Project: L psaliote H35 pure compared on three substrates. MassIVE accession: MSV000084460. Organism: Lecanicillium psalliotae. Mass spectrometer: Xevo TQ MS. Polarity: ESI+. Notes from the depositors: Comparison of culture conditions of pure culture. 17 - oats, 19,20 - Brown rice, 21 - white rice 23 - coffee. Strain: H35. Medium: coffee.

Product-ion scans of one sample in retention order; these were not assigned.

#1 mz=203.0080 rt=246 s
131.0468/13
132.0826/11
135.0553/20
143.0545/22
146.0640/19
146.0845/12
147.0721/12
148.1183/14
159.0983/14
160.0457/18
160.0764/12
163.0488/13
163.0640/19
163.0865/15
164.0471/26
164.0636/100
170.0804/13
174.0561/22
174.0698/12
174.0894/22
175.0578/14
175.0816/15
176.0463/15
178.0893/12
179.0761/14
187.0806/13
188.0435/43
189.0800/17

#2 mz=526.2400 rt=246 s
142.1544/38
145.0299/56
163.0400/68
177.0544/60
302.1202/40
333.1045/34
364.1098/34
392.1501/42
466.1484/35
492.1751/35
494.2089/38
507.1299/39
508.1551/42
508.1861/99
508.2285/80
509.1672/60
509.1990/38
510.1527/59
510.1798/100
510.2332/69
511.2098/34

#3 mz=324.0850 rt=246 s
194.1073/19
241.0801/15
242.0789/16
247.1185/16
264.0813/21
266.0811/20
268.0944/33
279.0959/16
279.1630/15
280.0927/20
280.1074/19
280.1354/19
282.1122/27
284.1009/16
295.1223/25
296.1243/28
297.1195/18
305.1027/16
306.1054/16
306.1263/39
307.0854/16
307.1064/19
307.1317/31
308.0929/66
308.1369/29
309.1423/46
310.1013/20
324.0868/100

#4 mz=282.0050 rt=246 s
173.0858/31
199.0656/33
221.0847/30
226.0869/45
227.0821/31
236.1006/34
238.0904/64
238.1231/32
240.0633/70
240.0984/76
241.0688/30
241.0876/74
242.0827/43
253.0930/36
254.0847/54
254.1149/46
254.1353/36
255.0741/32
255.1184/47
256.1010/67
263.0753/41
264.0681/50
264.1068/79
265.0860/52
265.1163/35
266.0829/53
266.1148/58
267.0870/100

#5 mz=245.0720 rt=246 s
160.0804/19
188.1025/20
189.0721/19
199.0751/30
200.0689/22
201.0510/19
201.0753/24
201.1114/19
202.0626/41
202.0876/72
203.0836/57
204.0753/18
204.1017/58
205.0740/18
216.1003/36
218.0828/23
226.0456/33
226.0840/31
227.0778/65
228.0664/58
229.0589/60
230.0810/27
230.1024/43
231.0660/24
231.0834/100
232.0909/19
243.0974/26

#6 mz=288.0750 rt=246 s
188.0968/27
216.0996/27
217.0549/45
228.0994/29
238.0842/32
242.0751/37
242.1248/37
244.0917/29
245.1038/30
245.1336/25
246.1136/33
260.0944/55
260.1251/34
262.0849/43
262.0964/37
263.0958/31
269.0881/29
270.0704/78
270.1100/100
271.0637/30
272.0588/25
272.0889/45
272.1207/39
273.0769/39
273.1280/47

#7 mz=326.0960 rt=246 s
174.0921/10
195.1105/11
252.1054/9
281.1276/9
282.1218/10
283.0753/10
283.1077/13
284.0914/14
284.1315/14
295.1133/11
297.1341/10
298.1071/16
298.1451/13
300.1224/13
307.0958/9
307.1454/12
308.0831/13
308.1005/12
308.1300/16
309.1044/17
309.1285/9
310.1083/17
310.1513/21
311.0988/13
311.1219/13
326.0974/100

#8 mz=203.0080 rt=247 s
91.0500/18
107.0151/12
120.1594/18
129.0717/10
133.0663/10
133.0841/10
146.0593/18
147.0631/10
149.0663/12
159.0438/10
159.0678/11
160.0757/21
161.0675/13
161.0818/39
162.0887/11
164.0613/100
174.0893/10
175.0780/25
175.0995/17
175.1203/12
176.0746/13
176.0925/11
178.0853/11
185.0233/13
185.0792/10
186.0611/18
189.0511/11
191.0939/11

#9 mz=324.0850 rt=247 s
179.1173/23
207.1108/34
211.0694/14
241.0906/13
267.1005/14
278.1208/11
279.1168/11
280.1004/13
280.1346/38
281.1002/11
282.1114/19
283.1430/11
285.1119/14
295.1040/24
296.1223/26
305.0916/11
306.1134/29
307.1031/18
307.1205/17
307.1346/12
308.0935/20
308.1142/12
308.1335/23
308.1580/16
309.0879/11
309.1337/13
310.1075/22
324.0831/100

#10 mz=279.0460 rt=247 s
134.0864/11
201.0467/100
202.0513/11
211.0718/12
211.0916/16
212.0757/12
222.0947/14
236.0728/17
237.0895/19
238.0862/29
240.0658/17
240.1104/12
248.0845/11
251.0629/16
251.1098/12
252.1004/14
252.1172/12
253.0776/18
254.1177/20
263.0667/14
263.0820/13
263.1037/15
264.0706/12
264.1029/17
265.0741/17
266.0946/13
267.0821/13
267.1006/21

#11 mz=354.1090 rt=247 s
143.0813/22
153.1020/23
165.1053/12
207.1488/100
208.1512/19
235.1450/26
274.0989/13
294.0996/13
294.1186/13
296.1365/12
307.1116/17
310.1414/20
311.1499/18
312.1270/30
325.1567/14
326.1399/21
328.1211/12
335.0990/15
335.1447/12
336.1124/14
336.1294/23
336.1612/16
337.1346/14
338.0954/33
338.1333/39
339.1044/13

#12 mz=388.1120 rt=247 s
310.1093/33
313.1325/35
328.1158/32
330.1266/47
331.1142/57
344.1516/41
345.1248/64
345.1673/53
346.1513/53
352.1575/29
358.1425/27
369.1541/35
370.1096/30
370.1274/100
370.1482/42
370.1756/54
371.1664/32
372.1029/44
372.1340/65
373.1283/80
373.1618/28

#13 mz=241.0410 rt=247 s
171.0816/24
183.0809/26
185.0839/26
196.0759/38
197.0613/24
197.0767/28
198.0868/44
200.0700/42
201.0721/34
201.0947/28
202.0866/30
212.0723/26
212.0934/24
213.0481/28
213.0871/26
213.1053/37
213.1258/24
214.0765/35
214.0899/49
215.1201/34
216.1005/53
223.0909/29
224.0649/94
225.0665/48
226.0527/100
226.0836/64
226.1029/25
227.0813/95

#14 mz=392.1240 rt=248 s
264.1370/59
320.0980/47
333.1230/51
345.1192/81
345.1464/57
346.1474/49
347.0953/60
347.1375/71
348.1326/50
349.1252/97
350.1396/46
351.1305/55
363.1261/56
364.1606/46
373.1086/51
373.1857/64
374.1155/63
374.1436/71
374.1799/64
376.1233/100
376.1497/50
376.1663/48
377.1223/75
377.1504/88
378.1269/48

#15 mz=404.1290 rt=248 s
265.1357/30
273.1201/40
282.1146/32
325.0894/44
335.1509/31
345.0918/39
347.1723/32
360.1208/89
361.1549/40
371.1351/39
375.1327/34
376.1117/35
376.1657/46
386.1396/88
386.1677/66
387.1342/85
387.1689/66
388.1198/97
388.1527/47
389.1461/100
389.2048/38
390.1379/86

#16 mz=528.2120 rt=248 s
163.0384/23
177.0557/23
256.0942/29
338.1047/24
370.2711/46
382.1649/26
386.3071/100
434.1896/23
451.1410/24
467.1837/22
482.2146/22
499.2127/24
510.1622/66
510.2064/66
511.1844/48
511.2132/48
511.2525/33
512.1442/43
512.1825/68
512.2197/38
513.1537/35
513.2075/77

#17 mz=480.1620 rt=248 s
325.1064/12
332.1044/11
351.1169/15
359.1370/11
406.1227/15
420.1799/17
421.1142/17
439.2111/17
448.1515/13
448.2086/12
452.2254/11
453.2003/13
454.1926/11
461.2187/21
462.1484/28
462.1971/29
463.1418/17
463.1808/21
464.1603/14
464.1994/29
464.2736/16
465.1466/12
465.2025/15
480.1554/100

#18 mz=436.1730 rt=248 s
248.1064/34
322.1076/40
324.1463/45
340.2427/44
364.1116/42
376.1681/34
376.2017/33
377.1451/36
391.1235/43
392.1489/64
392.1951/34
393.1520/41
394.1118/62
408.1440/41
417.1420/61
418.1274/86
418.1713/77
418.1988/35
419.1293/56
419.1672/100
419.2232/57
420.1200/70
420.1443/69
420.1861/44
421.1774/69
422.1513/43

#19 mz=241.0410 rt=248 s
172.0783/37
174.0837/21
183.0715/22
186.0888/36
187.1213/63
196.0770/31
197.0765/23
198.0934/29
199.0652/21
199.0949/22
200.0751/100
201.0746/34
202.0845/23
212.0717/44
212.1140/26
213.0505/24
213.0995/33
214.0554/21
214.0877/68
215.0699/23
215.0938/57
216.0990/23
216.1130/22
222.0502/19
224.0708/56
226.0455/29
226.0760/33
227.0861/27

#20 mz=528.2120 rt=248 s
145.0300/13
163.0413/15
177.0589/9
308.1261/8
370.2728/29
386.3069/19
483.1951/13
484.1654/9
486.2077/11
499.1902/14
509.1763/16
510.1493/11
510.1764/13
510.2054/16
511.1849/14
511.2170/9
512.1477/19
512.1755/14
514.1591/9
528.2061/100

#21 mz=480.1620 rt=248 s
321.0922/36
331.1186/30
352.1660/48
405.1681/30
419.1984/32
420.1409/41
437.1672/31
438.1429/30
439.1656/31
441.1732/31
450.1436/41
461.1910/47
461.2365/57
462.1539/100
462.1991/65
463.1520/75
463.1909/70
464.1174/38
464.1661/53
464.2000/73
465.1664/34
465.2056/46
465.2422/30
466.1505/55
466.1898/39

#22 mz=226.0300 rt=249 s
135.0939/30
167.0858/31
170.0954/31
173.0604/32
183.0688/79
183.0835/48
184.0765/73
185.0703/87
186.0888/64
188.0576/32
188.0740/31
189.0077/32
196.0741/39
197.0733/35
197.0865/29
198.0546/45
198.0678/35
198.0889/100
199.0762/76
199.0906/36
200.0702/47
201.0791/39
202.0867/29
209.0659/38
210.0828/56
211.0888/48
212.0918/35
215.0666/30

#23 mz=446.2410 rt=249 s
204.0995/49
216.0997/51
312.1260/41
386.1281/53
400.1921/48
402.1621/52
402.1978/50
403.1627/57
405.1517/49
418.1474/46
418.1833/60
419.2018/43
427.1485/45
428.1245/37
428.1768/63
428.2041/37
428.2366/44
429.1365/55
429.1823/100
430.1394/98
430.1927/37
431.1571/40
432.1584/36

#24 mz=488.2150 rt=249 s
309.1218/7
372.1416/7
427.1269/8
430.1264/8
443.2184/14
444.1732/12
445.2373/9
447.1805/10
462.1831/7
469.1894/7
470.1273/12
470.1585/15
470.1892/17
471.1461/7
471.1742/9
471.2297/11
471.2830/8
472.1447/13
472.1803/19
472.2105/8
473.1670/11
473.2005/9
474.1643/7
474.1937/11
488.2213/100

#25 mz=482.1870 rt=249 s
160.0742/8
421.1788/15
425.1564/11
436.2000/8
437.1868/8
438.1547/11
440.1414/8
440.1841/9
441.2730/10
449.1419/14
449.1747/9
453.1759/8
454.1962/9
463.1752/16
464.1345/10
464.1805/22
464.2104/10
465.1709/22
465.2243/17
466.1877/18
467.1457/11
467.1965/10
482.1819/100

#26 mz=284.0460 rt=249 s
214.0820/46
216.1024/50
237.0926/39
238.0891/33
239.0862/39
239.1183/46
240.0997/69
241.1012/41
242.0830/82
243.1122/56
244.0985/47
255.0588/33
255.0905/58
255.1167/39
256.0964/80
258.1143/34
265.0881/32
265.1279/33
266.0823/50
267.1258/38
268.0603/46
268.0974/63
269.0753/39
269.1655/37
270.0780/83
270.1079/100
272.0887/34
273.1031/59

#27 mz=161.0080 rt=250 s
75.0246/33
81.0667/35
93.0346/26
94.0395/22
107.0566/18
117.0305/28
119.9987/20
120.0456/48
120.0734/35
121.0660/32
122.0893/30
131.0636/22
132.0687/21
132.0785/100
133.0484/35
133.0647/32
134.0586/84
135.0482/68
135.0993/18
136.0530/53
143.0593/31
144.0469/24
145.0700/62
145.0833/23
146.0662/19
146.0841/41
147.0546/29
158.0664/26

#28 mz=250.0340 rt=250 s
181.0969/39
183.0650/43
191.0719/100
195.0824/38
204.1053/27
205.0871/39
207.0958/40
208.0847/55
210.0871/32
211.0880/34
221.0956/34
222.0914/77
223.0902/42
223.1099/77
225.0975/27
226.0855/51
231.0625/32
231.1162/28
232.0926/37
232.1454/38
234.0820/31
234.1009/35
235.0849/74
235.1126/30
236.0826/28
236.0931/71
236.1177/43
237.0812/31

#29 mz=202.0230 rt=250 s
133.0537/19
144.0805/17
145.0680/22
147.0481/19
147.1105/14
157.0710/20
158.0624/22
160.0746/21
161.0705/16
164.0635/100
169.0616/16
172.0752/16
173.0611/17
173.0769/44
173.1092/26
174.0965/26
175.0750/27
175.0905/16
176.0651/36
176.0795/15
176.1052/25
177.0559/25
185.1082/16
186.0552/28
186.0971/15
187.0908/17
188.0732/22
190.0743/17

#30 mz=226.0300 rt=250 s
81.0304/28
158.0979/44
168.0782/36
169.0667/28
172.0784/35
179.0866/33
181.0659/30
183.0492/29
183.0701/45
183.0987/28
185.0783/33
186.0650/28
189.0175/29
197.0867/65
198.0576/30
198.0856/100
198.0974/69
199.0773/38
200.0730/44
200.1060/57
201.1013/26
208.0679/31
208.1018/60
209.0708/41
209.0922/34
210.0905/64
212.1024/38
213.0770/26

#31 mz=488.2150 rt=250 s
285.1269/76
368.1600/37
375.1602/99
417.1400/34
430.1402/31
430.1889/35
444.1922/41
445.2265/47
446.1568/35
461.2440/36
462.2601/32
469.2181/44
470.1451/36
470.1823/100
470.2230/64
471.1652/41
471.1969/64
471.2263/39
472.1558/86
472.2078/67
473.1404/49
473.1685/48
473.2085/44
474.1991/33

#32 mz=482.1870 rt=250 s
355.1062/7
381.1237/8
409.1621/9
412.1698/8
437.1658/8
441.1498/8
441.2182/9
454.1697/8
455.1928/8
463.1909/8
464.1550/14
464.1859/14
465.1286/7
465.1591/13
465.1894/13
465.2220/7
466.1440/14
466.1825/19
466.2273/8
466.2554/11
467.1754/18
468.1550/14
482.1827/100

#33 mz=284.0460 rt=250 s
226.0828/39
228.0972/39
238.0814/70
239.0936/39
240.0690/44
240.0986/87
241.0504/42
242.0818/82
242.1120/39
243.0631/47
244.0968/46
255.0639/35
255.0919/43
256.0970/97
256.1273/41
265.0517/67
265.0910/39
266.0805/52
266.1110/45
267.0959/49
268.0649/70
268.0857/90
268.1028/64
268.1377/35
269.0935/73
269.1314/37
270.0757/100
270.1142/47

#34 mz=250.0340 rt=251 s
155.0864/32
186.0635/29
191.0717/74
206.0620/36
207.0724/33
208.0832/86
209.0860/48
211.0536/32
211.1152/33
221.0683/35
223.0723/49
223.0894/52
223.1097/100
224.0867/43
225.0874/34
232.0750/32
232.0966/38
233.0668/32
234.0781/41
234.1127/30
235.0818/48
235.1085/34
236.0749/48
236.1029/47

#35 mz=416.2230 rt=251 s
222.0757/12
258.1047/11
338.2112/21
355.1369/12
356.1154/18
356.2186/57
358.1414/13
358.2374/18
370.1636/16
372.1898/14
374.1957/11
374.2328/52
375.1606/11
397.1565/29
398.1599/32
398.2300/100
399.1259/20
400.1257/11
400.2373/11
401.1450/20
402.1375/23

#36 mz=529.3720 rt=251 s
143.1647/44
177.0556/31
350.1402/29
370.2687/78
386.3029/100
469.1370/30
488.1642/34
488.1849/36
494.1578/31
511.1819/34
511.2206/35
512.1819/75
512.2322/61
512.2773/29
513.2137/49
513.2399/42
514.1601/32
514.2008/45
514.2279/30
514.2504/32

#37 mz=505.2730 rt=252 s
154.1598/36
307.0909/21
307.1024/48
372.1877/26
375.1651/85
376.1756/27
405.1608/19
459.1583/25
460.2555/46
461.2144/19
474.1850/21
477.2704/27
477.2887/30
486.1573/33
487.1255/19
487.1574/32
487.2074/34
488.1564/35
488.2484/100
489.1691/25
489.1990/44
489.2461/54
491.1255/19
491.2271/21
505.2715/69

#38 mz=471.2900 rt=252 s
311.1744/59
371.2194/62
411.1598/55
415.0977/57
424.1572/50
427.1415/62
428.1755/72
430.1645/54
443.1570/48
445.2365/45
452.1513/45
452.2838/47
453.1542/46
453.1772/66
453.2156/88
454.1516/86
454.1827/86
454.2204/45
455.1611/70
455.1895/90
455.2409/47
456.1464/52
456.1744/100
457.1813/83

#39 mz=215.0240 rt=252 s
105.0683/12
111.0539/20
146.0591/13
157.0777/15
159.0815/19
171.0812/15
172.0765/34
173.0825/18
175.0430/15
175.0601/12
176.0661/13
186.0542/31
186.0770/53
186.0927/42
187.0844/100
188.0692/19
188.1003/14
188.1131/18
189.0654/14
196.0748/13
197.0616/41
197.0784/53
198.0757/28
199.0639/23
199.0890/15
200.0630/34
201.0587/13
203.0990/19

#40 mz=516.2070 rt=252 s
159.0907/6
358.1785/10
386.1563/8
387.1371/5
437.1297/5
455.1836/6
456.1451/6
469.2167/5
474.2105/11
477.2214/7
497.1792/5
498.1810/7
498.2017/9
499.1847/13
499.2137/10
499.2464/5
500.1358/12
500.1756/7
500.2184/7
500.2562/6
501.1647/5
501.2053/7
501.2743/5
502.1830/6
516.2134/100

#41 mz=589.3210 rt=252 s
159.1036/26
163.0412/34
270.0780/26
287.1101/100
364.1582/30
391.1778/28
430.1812/45
441.1696/27
442.1754/26
458.2904/30
487.1270/32
536.2183/26
543.2281/48
544.2314/36
554.2217/32
559.2109/30
560.1943/32
560.2619/26
570.2151/68
571.1432/30
571.2029/32
571.2343/41
572.1985/50
573.1810/51
573.2563/27
574.1749/51
574.2493/34
578.9561/52

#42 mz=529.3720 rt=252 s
177.0578/15
337.2027/14
370.2731/100
371.2753/16
386.3084/37
387.2977/15
399.1660/14
440.1489/16
470.1280/18
500.2076/20
504.1614/15
510.1548/17
511.1869/18
511.2263/18
512.1530/33
512.1995/42
512.2448/18
513.1695/29
513.2362/40
514.1600/16
514.1899/26
514.2163/16
514.2585/15
515.2137/18

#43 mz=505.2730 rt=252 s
296.0699/41
368.1192/46
370.1668/52
372.1941/61
373.1944/49
409.1311/41
413.1779/57
440.1439/43
444.1865/55
463.2070/43
472.1672/60
486.1563/59
486.1844/56
487.1409/49
487.1862/72
487.2139/59
488.1757/42
488.2000/55
488.2456/57
489.2022/71
490.1673/61
490.2038/100
491.1829/45

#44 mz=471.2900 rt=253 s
372.1357/30
392.1401/30
411.1055/37
413.1903/47
425.1687/33
428.1439/40
428.2183/61
442.2027/34
443.1864/34
452.1896/42
453.1578/38
453.1916/34
454.1465/78
454.2041/44
455.1419/43
456.1544/98
456.1953/74
456.2354/36
457.1530/38
471.2971/100

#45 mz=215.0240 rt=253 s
145.0671/30
146.0566/28
160.0744/38
172.0805/27
173.0679/54
173.0836/30
174.0574/27
174.0748/34
174.0958/28
175.0561/37
176.0609/25
186.0542/39
186.0774/34
186.0920/44
187.0684/37
187.0871/68
188.0686/100
188.1049/34
189.0547/26
189.0774/36
190.0895/25
197.0683/88
199.0407/29
199.0769/34
199.0893/24
200.0628/37
201.0919/36
202.0861/35

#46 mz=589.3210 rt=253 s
177.0573/94
287.1092/91
329.1164/51
398.1514/50
468.1300/49
484.1795/51
507.2130/73
508.2163/86
531.2158/54
533.1858/50
542.2203/52
544.2079/65
545.2430/59
546.1993/55
547.1974/63
558.2005/50
561.2434/64
570.2489/62
571.1910/62
571.2372/68
572.1786/90
572.2098/100
573.2164/78
573.3133/89
574.1840/65
574.2325/52

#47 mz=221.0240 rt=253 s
165.0718/25
177.0641/35
178.0938/39
193.0505/41
194.0980/31
196.0732/28
206.0588/100
207.0679/30

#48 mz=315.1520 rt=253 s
200.1105/26
242.1144/31
255.1120/25
256.0979/50
258.0911/25
258.1125/35
270.1104/35
271.1432/24
274.0650/25
282.1079/27
283.0791/24
284.0923/37
284.1346/30
287.0991/35
289.1251/37
291.1665/29
296.0908/41
296.1327/38
297.1080/26
297.1276/29
297.1835/100
298.0960/34
299.0806/34
300.1176/48
301.1145/39

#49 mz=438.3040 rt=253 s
298.1982/38
306.1802/12
327.1277/8
332.1260/7
338.2331/100
339.2328/22
379.1666/8
392.1710/7
393.1754/8
394.1640/13
398.1429/9
409.1351/7
410.1868/7
419.1666/8
419.1982/8
420.1378/10
420.1642/11
420.1931/9
421.1245/7
421.1687/8
422.1466/22
423.1342/10
423.1690/14
424.1978/8

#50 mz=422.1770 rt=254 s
230.1302/10
280.1320/29
283.1079/11
362.0898/9
363.1263/10
364.1241/11
376.1496/9
376.1723/10
377.1462/18
379.1693/11
390.1335/10
403.1716/9
404.1232/10
404.1453/9
404.1846/22
405.0994/10
405.1225/9
405.1451/11
405.2188/13
406.1169/16
406.1631/24
406.1998/13
407.1795/19
408.1635/15
415.3214/11
422.1723/100

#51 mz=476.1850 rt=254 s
209.1285/29
225.0828/48
226.1274/28
244.1310/36
326.1556/37
366.1506/28
378.1893/30
432.1692/31
433.1730/30
436.1840/30
444.1733/32
457.1665/42
457.2296/26
457.2897/25
458.1661/100
458.1992/34
459.1490/37
459.1833/62
460.1301/33
460.1727/28
460.2512/26
461.1722/44
462.1515/31
462.1823/30
